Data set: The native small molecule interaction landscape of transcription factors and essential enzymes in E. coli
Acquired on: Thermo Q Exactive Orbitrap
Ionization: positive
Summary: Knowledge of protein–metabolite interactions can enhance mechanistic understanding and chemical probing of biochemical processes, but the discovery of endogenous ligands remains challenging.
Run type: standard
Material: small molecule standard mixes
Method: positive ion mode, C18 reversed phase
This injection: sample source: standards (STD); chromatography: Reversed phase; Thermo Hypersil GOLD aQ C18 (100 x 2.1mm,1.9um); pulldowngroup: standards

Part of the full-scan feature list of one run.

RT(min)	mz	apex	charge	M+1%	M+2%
3.23	374.031	1.0e5	-	-	-
3.23	197.077	1.0e5	-	-	-
3.23	550.873	9.8e4	-	-	-
3.23	326.981	9.5e4	-	-	-
3.23	263.080	9.3e4	-	-	-
3.23	213.149	8.9e4	-	-	-
3.23	289.038	8.9e4	-	-	-
3.23	338.963	8.4e4	-	-	-
3.23	259.086	7.7e4	-	-	-
3.23	225.021	7.4e4	-	-	-
3.23	217.144	7.2e4	-	-	-
3.23	273.062	6.8e4	-	-	-
3.23	309.006	6.5e4	-	-	-
3.23	209.049	6.4e4	-	-	-
3.23	380.988	5.6e4	-	-	-
3.23	288.254	5.4e4	-	-	-
3.23	288.066	5.3e4	-	-	-
3.23	294.904	5.2e4	-	-	-
3.23	177.128	5.0e4	-	-	-
3.23	185.118	4.7e4	-	-	-
3.23	157.122	4.5e4	-	-	-
3.23	303.053	3.9e4	-	-	-
3.23	303.090	3.8e4	-	-	-
3.24	414.968	2.8e5	-	-	-
3.24	324.984	2.5e5	-	-	-
3.24	352.997	2.4e5	-	-	-
3.24	233.962	2.0e5	-	-	-
3.24	249.975	1.2e5	-	-	-
3.24	462.949	1.1e5	-	-	-
3.24	416.964	1.0e5	-	-	-
3.24	402.945	8.4e4	-	-	-
3.24	354.994	8.1e4	-	-	-
3.24	532.903	8.0e4	-	-	-
3.24	361.191	7.7e4	-	-	-
3.24	404.945	7.2e4	-	-	-
3.24	562.892	7.1e4	-	-	-
3.24	386.950	6.6e4	-	-	-
3.24	514.893	6.5e4	-	-	-
3.24	325.163	5.0e4	-	-	-
3.26	213.021	1.8e5	-	-	-
